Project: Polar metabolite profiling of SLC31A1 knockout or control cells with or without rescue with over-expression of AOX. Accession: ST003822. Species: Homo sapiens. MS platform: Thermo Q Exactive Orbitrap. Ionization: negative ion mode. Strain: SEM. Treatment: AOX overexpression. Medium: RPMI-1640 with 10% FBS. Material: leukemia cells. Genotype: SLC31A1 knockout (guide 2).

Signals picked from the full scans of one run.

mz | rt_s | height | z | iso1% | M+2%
299.116 | 104 | 9.1e4 | - | - | -
379.211 | 104 | 8.3e4 | - | - | -
423.235 | 104 | 8.2e4 | - | - | -
124.023 | 105 | 1.8e5 | - | - | -
806.561 | 105 | 1.1e5 | - | - | -
480.310 | 105 | 9.8e4 | - | - | -
333.092 | 108 | 6.5e5 | - | - | -
584.359 | 108 | 1.7e5 | 1 | 29 | -
226.029 | 108 | 1.1e5 | - | - | -
804.582 | 108 | 9.3e4 | - | - | -
616.476 | 108 | 8.1e4 | - | - | -
764.570 | 109 | 3.0e5 | - | - | -
742.543 | 109 | 2.6e5 | - | - | -
771.063 | 109 | 1.6e5 | - | - | -
379.039 | 109 | 1.2e5 | - | - | -
422.758 | 109 | 8.8e4 | - | - | -
378.805 | 109 | 8.0e4 | - | - | -
378.968 | 110 | 1.9e5 | - | - | -
334.095 | 110 | 1.4e5 | - | - | -
551.959 | 110 | 1.1e5 | - | - | -
332.975 | 110 | 1.0e5 | - | - | -
556.327 | 110 | 8.5e4 | - | - | -
456.973 | 111 | 3.3e5 | - | - | -
393.022 | 111 | 1.8e5 | - | - | -
352.982 | 111 | 1.3e5 | - | - | -
458.971 | 111 | 1.2e5 | - | - | -
379.203 | 111 | 1.2e5 | - | - | -
423.228 | 111 | 1.2e5 | - | - | -
378.974 | 111 | 1.2e5 | - | - | -
154.003 | 111 | 1.1e5 | - | - | -
213.150 | 111 | 9.2e4 | - | - | -
248.080 | 111 | 8.8e4 | - | - | -
863.571 | 111 | 8.6e4 | - | - | -
639.901 | 111 | 8.5e4 | - | - | -
182.028 | 111 | 8.3e4 | - | - | -
848.609 | 112 | 5.3e5 | - | - | -
550.962 | 112 | 2.3e5 | - | - | -
112.988 | 112 | 1.6e5 | - | - | -
856.614 | 112 | 1.2e5 | - | - | -
806.596 | 112 | 1.2e5 | 1 | 58 | -
752.562 | 112 | 9.9e4 | - | - | -
457.975 | 112 | 8.5e4 | - | - | -
349.978 | 114 | 2.0e5 | - | - | -
185.155 | 114 | 1.8e5 | - | - | -
288.045 | 114 | 9.5e4 | - | - | -
874.623 | 115 | 8.1e4 | - | - | -
348.047 | 118 | 1.7e5 | - | - | -
693.114 | 118 | 9.2e4 | - | - | -
158.127 | 118 | 1.9e5 | - | - | -
348.057 | 118 | 8.6e4 | - | - | -
143.108 | 120 | 1.0e6 | - | - | -
171.139 | 120 | 1.0e6 | 1 | 14 | -
192.049 | 120 | 8.5e5 | - | - | -
138.002 | 120 | 8.4e5 | - | - | -
770.060 | 120 | 3.8e5 | - | - | -
123.015 | 120 | 2.9e5 | - | - | -
289.102 | 120 | 2.3e5 | 1 | 22 | -
140.018 | 120 | 2.2e5 | - | - | -
354.963 | 120 | 1.0e5 | - | - | -
772.058 | 120 | 7.9e4 | - | - | -
482.254 | 121 | 9.1e4 | - | - | -
165.041 | 121 | 6.4e5 | - | - | -
279.045 | 121 | 3.5e5 | - | - | -
212.012 | 121 | 2.0e5 | - | - | -
323.035 | 121 | 1.5e5 | - | - | -
193.052 | 121 | 1.1e5 | - | - | -
149.010 | 121 | 9.0e4 | - | - | -
166.041 | 121 | 8.5e4 | - | - | -
316.040 | 123 | 8.1e4 | - | - | -
144.111 | 124 | 1.1e5 | - | - | -
272.063 | 125 | 2.5e5 | 1 | 17 | 11
378.023 | 125 | 2.0e5 | - | - | -
143.108 | 126 | 1.2e6 | - | - | -
242.176 | 126 | 9.0e5 | - | - | -
457.054 | 126 | 3.1e5 | 1 | 25 | -
209.009 | 126 | 2.2e5 | - | - | -
268.073 | 126 | 2.2e5 | 1 | 12 | -
197.996 | 126 | 1.5e5 | - | - | -
378.987 | 126 | 1.3e5 | - | - | -
393.982 | 126 | 1.3e5 | - | - | -
151.010 | 126 | 9.9e4 | - | - | -
254.052 | 126 | 9.7e4 | - | - | -
284.050 | 126 | 8.5e4 | - | - | -
138.020 | 127 | 1.2e6 | - | - | -
135.056 | 127 | 6.4e5 | - | - | -
295.898 | 127 | 1.4e5 | - | - | -
243.180 | 127 | 1.3e5 | - | - | -
182.038 | 127 | 1.2e5 | - | - | -
185.987 | 127 | 9.9e4 | - | - | -
448.307 | 128 | 1.2e5 | - | - | -
129.092 | 129 | 1.3e6 | - | - | -
312.055 | 129 | 9.0e4 | - | - | -
179.056 | 130 | 2.3e5 | - | - | -
153.023 | 130 | 1.1e5 | - | - | -
71.890 | 130 | 9.9e4 | - | - | -
166.015 | 130 | 9.4e4 | - | - | -
154.088 | 130 | 8.6e4 | - | - | -
790.552 | 130 | 8.2e4 | - | - | -
561.971 | 131 | 8.0e4 | - | - | -
849.613 | 132 | 3.0e5 | - | - | -
148.988 | 132 | 2.7e5 | - | - | -
744.558 | 132 | 2.6e5 | 1 | 53 | -
228.161 | 132 | 1.7e5 | - | - | -
88.988 | 132 | 1.3e5 | - | - | -
130.096 | 132 | 9.1e4 | - | - | -
196.007 | 132 | 7.9e4 | - | - | -
149.072 | 133 | 5.4e5 | - | - | -
236.002 | 133 | 4.2e5 | - | - | -
179.000 | 133 | 3.6e5 | - | - | -
277.029 | 133 | 3.2e5 | - | - | -
151.001 | 133 | 1.9e5 | - | - | -
162.039 | 133 | 1.8e5 | - | - | -
199.010 | 133 | 1.4e5 | - | - | -
178.982 | 133 | 1.2e5 | - | - | -
548.079 | 133 | 1.1e5 | - | - | -
111.020 | 133 | 1.0e5 | - | - | -
850.616 | 133 | 9.1e4 | - | - | -
247.036 | 133 | 8.9e4 | - | - | -
130.931 | 133 | 8.8e4 | - | - | -
668.970 | 133 | 8.0e4 | - | - | -
320.089 | 134 | 9.1e5 | 1 | 15 | -
125.988 | 135 | 1.1e6 | - | - | -
199.976 | 135 | 1.1e6 | - | - | -
126.996 | 135 | 8.5e5 | - | - | -
182.046 | 135 | 4.6e5 | - | - | -
127.985 | 135 | 3.7e5 | - | - | -
201.973 | 135 | 3.6e5 | - | - | -
178.984 | 135 | 3.3e5 | - | - | -
503.981 | 135 | 3.0e5 | 1 | 18 | -
128.993 | 135 | 3.0e5 | - | - | -
148.989 | 135 | 2.8e5 | - | - | -
141.983 | 135 | 2.8e5 | - | - | -
197.013 | 135 | 2.6e5 | - | - | -
192.013 | 135 | 2.5e5 | - | - | -
547.077 | 135 | 2.5e5 | - | - | -
275.068 | 135 | 2.0e5 | 1 | 7 | -
178.928 | 135 | 1.7e5 | - | - | -
148.945 | 135 | 1.5e5 | - | - | -
279.992 | 135 | 1.3e5 | - | - | -
235.036 | 135 | 1.1e5 | - | - | -
206.005 | 135 | 9.6e4 | - | - | -
223.028 | 135 | 8.3e4 | - | - | -
145.051 | 135 | 8.1e4 | - | - | -
129.056 | 136 | 9.9e5 | - | - | -
123.010 | 136 | 2.2e5 | - | - | -
219.041 | 136 | 1.7e5 | - | - | -
312.996 | 136 | 1.3e5 | - | - | -
183.103 | 136 | 1.1e5 | - | - | -
200.979 | 136 | 1.0e5 | - | - | -
191.046 | 136 | 9.7e4 | - | - | -
137.072 | 136 | 8.8e4 | - | - | -
163.077 | 136 | 8.3e4 | - | - | -
277.083 | 136 | 8.2e4 | - | - | -
515.982 | 137 | 1.4e5 | 1 | 21 | -
677.056 | 137 | 1.1e5 | 1 | 29 | 38
518.052 | 137 | 8.2e4 | - | - | -
115.076 | 138 | 1.5e6 | - | - | -
661.058 | 138 | 9.0e5 | 1 | 31 | 13
166.071 | 138 | 6.2e5 | - | - | -
253.047 | 138 | 4.4e5 | - | - | -
150.044 | 138 | 3.8e5 | - | - | -
178.034 | 138 | 2.9e5 | - | - | -
477.037 | 138 | 2.1e5 | 1 | 27 | -
491.106 | 138 | 1.8e5 | - | - | -
259.034 | 138 | 1.8e5 | - | - | -
150.039 | 138 | 1.4e5 | - | - | -
421.017 | 138 | 1.2e5 | - | - | -
339.084 | 138 | 1.1e5 | - | - | -
229.023 | 138 | 1.1e5 | - | - | -
526.165 | 138 | 1.0e5 | - | - | -
561.150 | 138 | 1.0e5 | - | - | -
119.025 | 138 | 9.7e4 | - | - | -
210.041 | 138 | 8.1e4 | - | - | -
475.111 | 139 | 8.1e5 | 1 | 21 | 5
497.093 | 139 | 2.0e5 | 1 | 17 | -
584.111 | 139 | 8.8e4 | 1 | 32 | -
107.061 | 139 | 4.5e5 | - | - | -
133.041 | 139 | 4.1e5 | - | - | -
137.063 | 139 | 2.3e5 | - | - | -
385.035 | 139 | 2.1e5 | 1 | 19 | -
137.024 | 139 | 2.1e5 | - | - | -
93.035 | 139 | 1.9e5 | - | - | -
267.099 | 139 | 1.5e5 | - | - | -
167.046 | 139 | 1.5e5 | - | - | -
396.034 | 139 | 1.4e5 | - | - | -
117.046 | 139 | 1.2e5 | - | - | -
157.087 | 139 | 1.1e5 | - | - | -
392.057 | 139 | 1.0e5 | - | - | -
382.984 | 139 | 9.0e4 | - | - | -
381.982 | 141 | 9.9e5 | - | - | -
182.987 | 141 | 3.6e5 | - | - | -
178.984 | 141 | 3.4e5 | - | - | -
173.119 | 141 | 1.0e5 | - | - | -
150.998 | 141 | 1.0e5 | - | - | -
185.082 | 141 | 8.2e4 | - | - | -
605.971 | 142 | 9.2e4 | - | - | -
129.031 | 142 | 1.4e5 | - | - | -
146.025 | 142 | 1.0e5 | - | - | -
147.057 | 144 | 6.4e5 | - | - | -
413.942 | 144 | 1.3e5 | 1 | 13 | 12
226.036 | 144 | 1.0e5 | - | - | -
604.046 | 144 | 9.4e4 | - | - | -
419.003 | 144 | 8.2e4 | - | - | -
380.056 | 145 | 5.2e5 | 1 | 21 | -
570.041 | 145 | 3.0e5 | 1 | 34 | -
123.010 | 145 | 1.8e5 | - | - | -
483.023 | 145 | 1.7e5 | - | - | -
196.007 | 145 | 1.0e5 | - | - | -
168.013 | 145 | 9.5e4 | - | - | -
111.020 | 145 | 8.5e4 | - | - | -
347.019 | 145 | 8.5e4 | - | - | -
362.046 | 145 | 8.4e4 | - | - | -
178.985 | 147 | 3.9e5 | - | - | -
126.012 | 150 | 6.0e5 | - | - | -
148.988 | 150 | 3.9e5 | - | - | -
179.989 | 150 | 3.4e5 | - | - | -
128.009 | 150 | 1.5e5 | - | - | -
150.998 | 150 | 1.4e5 | - | - | -
260.050 | 150 | 8.8e4 | - | - | -
175.052 | 150 | 8.3e4 | - | - | -
266.013 | 150 | 8.1e4 | - | - | -
310.003 | 151 | 2.2e5 | 1 | 19 | -
261.937 | 151 | 5.2e5 | - | - | -
149.994 | 151 | 4.2e5 | - | - | -
115.040 | 151 | 1.5e5 | - | - | -
121.998 | 151 | 9.6e4 | - | - | -
449.971 | 153 | 2.1e5 | - | - | -
192.067 | 153 | 1.5e5 | - | - | -
588.052 | 153 | 1.3e5 | - | - | -
143.072 | 153 | 1.2e5 | - | - | -
219.078 | 153 | 1.1e5 | - | - | -
173.002 | 153 | 1.0e5 | - | - | -
345.067 | 153 | 9.3e4 | - | - | -
366.058 | 153 | 8.8e4 | - | - | -
147.066 | 153 | 8.1e4 | - | - | -
163.052 | 154 | 1.1e6 | 1 | 11 | -
91.022 | 154 | 6.3e5 | - | - | -
648.986 | 154 | 4.9e5 | 1 | 30 | -
332.006 | 154 | 3.3e5 | - | - | -
123.010 | 154 | 2.9e5 | - | - | -
454.969 | 154 | 2.5e5 | 1 | 32 | -
135.002 | 154 | 2.2e5 | - | - | -
265.029 | 154 | 2.2e5 | 1 | 6 | -
166.985 | 154 | 1.9e5 | - | - | -
247.073 | 154 | 1.7e5 | - | - | -
112.988 | 154 | 1.6e5 | - | - | -
173.018 | 154 | 1.4e5 | - | - | -
176.028 | 154 | 1.4e5 | - | - | -
886.559 | 154 | 1.4e5 | - | - | -
745.562 | 154 | 1.3e5 | - | - | -
442.933 | 154 | 1.2e5 | - | - | -
87.045 | 154 | 1.0e5 | - | - | -
408.006 | 154 | 8.8e4 | - | - | -
423.026 | 154 | 8.6e4 | - | - | -
348.979 | 154 | 8.1e4 | - | - | -
122.995 | 156 | 7.7e5 | - | - | -
83.014 | 156 | 6.6e5 | - | - | -
179.992 | 156 | 3.9e5 | - | - | -
133.995 | 156 | 3.5e5 | - | - | -
847.007 | 156 | 3.0e5 | 1 | 39 | -
468.954 | 156 | 3.0e5 | - | - | -
347.035 | 156 | 2.2e5 | - | - | -
381.013 | 156 | 2.2e5 | - | - | -
335.009 | 156 | 1.7e5 | - | - | -
194.065 | 156 | 1.0e5 | - | - | -
424.992 | 157 | 1.2e6 | - | - | -
448.967 | 157 | 9.6e5 | - | - | -
349.009 | 157 | 2.4e5 | 1 | 30 | -
382.006 | 157 | 2.0e5 | - | - | -
122.003 | 157 | 8.2e5 | - | - | -
242.013 | 157 | 8.1e5 | - | - | -
227.021 | 157 | 5.5e5 | 1 | 14 | -
334.017 | 157 | 3.0e5 | - | - | -
151.998 | 157 | 3.0e5 | - | - | -
661.058 | 157 | 2.7e5 | - | - | -
407.002 | 157 | 2.7e5 | - | - | -
179.056 | 157 | 2.5e5 | - | - | -
408.981 | 157 | 1.6e5 | - | - | -
374.246 | 157 | 1.5e5 | - | - | -
276.988 | 157 | 1.5e5 | - | - | -
789.554 | 157 | 1.4e5 | - | - | -
887.568 | 157 | 1.1e5 | - | - | -
290.061 | 157 | 1.1e5 | - | - | -
293.078 | 157 | 1.1e5 | - | - | -
222.972 | 157 | 1.1e5 | - | - | -
131.035 | 157 | 1.1e5 | - | - | -
352.971 | 157 | 1.0e5 | - | - | -
180.013 | 157 | 1.0e5 | - | - | -
722.517 | 157 | 1.0e5 | - | - | -
272.050 | 157 | 9.9e4 | 1 | 16 | -
320.072 | 157 | 9.5e4 | - | - | -
194.006 | 157 | 9.3e4 | - | - | -
196.007 | 157 | 9.1e4 | - | - | -
420.033 | 157 | 8.5e4 | - | - | -
364.989 | 158 | 2.4e5 | - | - | -
179.000 | 159 | 4.0e5 | - | - | -
148.988 | 159 | 3.7e5 | - | - | -
144.030 | 159 | 2.2e5 | - | - | -
149.042 | 159 | 2.0e5 | - | - | -
792.546 | 159 | 1.5e5 | - | - | -
243.016 | 159 | 1.0e5 | - | - | -
228.161 | 159 | 8.8e4 | - | - | -
137.036 | 160 | 4.0e5 | - | - | -
124.003 | 160 | 2.1e5 | - | - | -
149.003 | 160 | 1.7e5 | - | - | -
132.013 | 160 | 1.1e5 | - | - | -
141.983 | 160 | 1.1e5 | - | - | -
547.963 | 161 | 3.6e5 | - | - | -
149.000 | 162 | 3.6e5 | - | - | -
190.055 | 162 | 3.1e5 | - | - | -
109.041 | 162 | 2.8e5 | - | - | -
123.010 | 162 | 2.2e5 | - | - | -
148.946 | 162 | 1.6e5 | - | - | -
734.010 | 162 | 1.5e5 | - | - | -
522.083 | 162 | 1.5e5 | - | - | -
191.047 | 162 | 1.4e5 | - | - | -
223.980 | 162 | 1.1e5 | - | - | -
147.986 | 162 | 9.3e4 | - | - | -
111.020 | 162 | 8.4e4 | - | - | -
84.009 | 163 | 1.6e5 | - | - | -
102.002 | 163 | 1.2e5 | - | - | -
185.112 | 163 | 1.1e5 | - | - | -
399.058 | 163 | 1.0e5 | - | - | -
259.034 | 163 | 1.0e5 | - | - | -
197.013 | 163 | 1.0e5 | - | - | -
534.995 | 163 | 8.5e4 | - | - | -
101.061 | 165 | 5.2e5 | - | - | -
181.062 | 165 | 4.2e5 | - | - | -
533.992 | 165 | 3.0e5 | - | - | -
353.050 | 165 | 2.7e5 | 1 | 18 | -
563.021 | 165 | 2.3e5 | - | - | -
552.093 | 165 | 1.3e5 | 1 | 36 | -
140.035 | 165 | 1.2e5 | - | - | -
168.013 | 165 | 1.1e5 | - | - | -
415.008 | 165 | 1.0e5 | - | - | -
167.046 | 165 | 1.0e5 | - | - | -
135.098 | 165 | 9.9e4 | - | - | -
244.985 | 165 | 9.3e4 | - | - | -
383.976 | 165 | 9.0e4 | - | - | -
165.031 | 165 | 8.6e4 | - | - | -
297.026 | 165 | 8.5e4 | - | - | -
548.062 | 165 | 8.1e4 | 1 | 21 | -
491.884 | 166 | 1.0e5 | - | - | -
548.966 | 166 | 8.8e4 | - | - | -
121.030 | 166 | 1.0e6 | - | - | -
339.030 | 166 | 8.0e5 | 1 | 17 | -
151.005 | 166 | 4.9e5 | - | - | -
397.948 | 166 | 4.6e5 | - | - | -
98.025 | 166 | 2.9e5 | - | - | -
135.062 | 166 | 1.9e5 | - | - | -
236.068 | 166 | 1.4e5 | - | - | -
287.997 | 166 | 1.4e5 | - | - | -
72.009 | 166 | 1.4e5 | - | - | -
130.931 | 166 | 1.3e5 | - | - | -
101.044 | 166 | 1.2e5 | - | - | -
199.991 | 166 | 1.1e5 | - | - | -
72.045 | 166 | 1.1e5 | - | - | -
194.007 | 166 | 9.2e4 | - | - | -
309.019 | 166 | 8.4e4 | - | - | -
253.047 | 168 | 5.8e5 | - | - | -
121.983 | 168 | 2.3e5 | - | - | -
148.946 | 168 | 1.8e5 | - | - | -
178.928 | 168 | 1.7e5 | - | - | -
130.051 | 168 | 1.2e5 | - | - | -
178.979 | 168 | 1.1e5 | - | - | -
148.984 | 168 | 1.1e5 | - | - | -
195.041 | 168 | 8.2e4 | - | - | -
185.082 | 168 | 8.2e4 | - | - | -
179.046 | 169 | 5.6e5 | - | - | -
116.035 | 169 | 3.7e5 | - | - | -
205.160 | 169 | 1.0e5 | - | - | -
254.051 | 169 | 9.0e4 | - | - | -
113.024 | 171 | 4.8e5 | - | - | -
210.060 | 171 | 1.2e5 | - | - | -
166.015 | 171 | 1.0e5 | - | - | -
366.971 | 172 | 4.9e5 | - | - | -
209.057 | 172 | 1.2e6 | - | - | -
378.989 | 172 | 4.8e5 | - | - | -
149.991 | 172 | 2.1e5 | - | - | -
180.013 | 172 | 1.1e5 | - | - | -
153.992 | 172 | 1.0e5 | - | - | -
335.009 | 172 | 9.2e4 | - | - | -
128.035 | 173 | 6.3e5 | - | - | -
178.984 | 173 | 4.3e5 | - | - | -
257.030 | 173 | 3.4e5 | - | - | -
320.973 | 173 | 2.7e5 | - | - | -
383.966 | 173 | 2.5e5 | - | - | -
123.010 | 173 | 1.7e5 | - | - | -
198.041 | 173 | 1.7e5 | - | - | -
436.046 | 173 | 1.6e5 | - | - | -
492.877 | 173 | 1.4e5 | - | - | -
449.012 | 173 | 1.2e5 | - | - | -
120.995 | 173 | 1.1e5 | - | - | -
272.063 | 173 | 9.4e4 | - | - | -
223.072 | 173 | 8.9e4 | - | - | -
116.014 | 173 | 8.4e4 | - | - | -
213.041 | 173 | 8.3e4 | - | - | -
222.015 | 173 | 8.0e4 | - | - | -
321.966 | 175 | 2.0e5 | - | - | -
139.051 | 175 | 1.6e5 | - | - | -
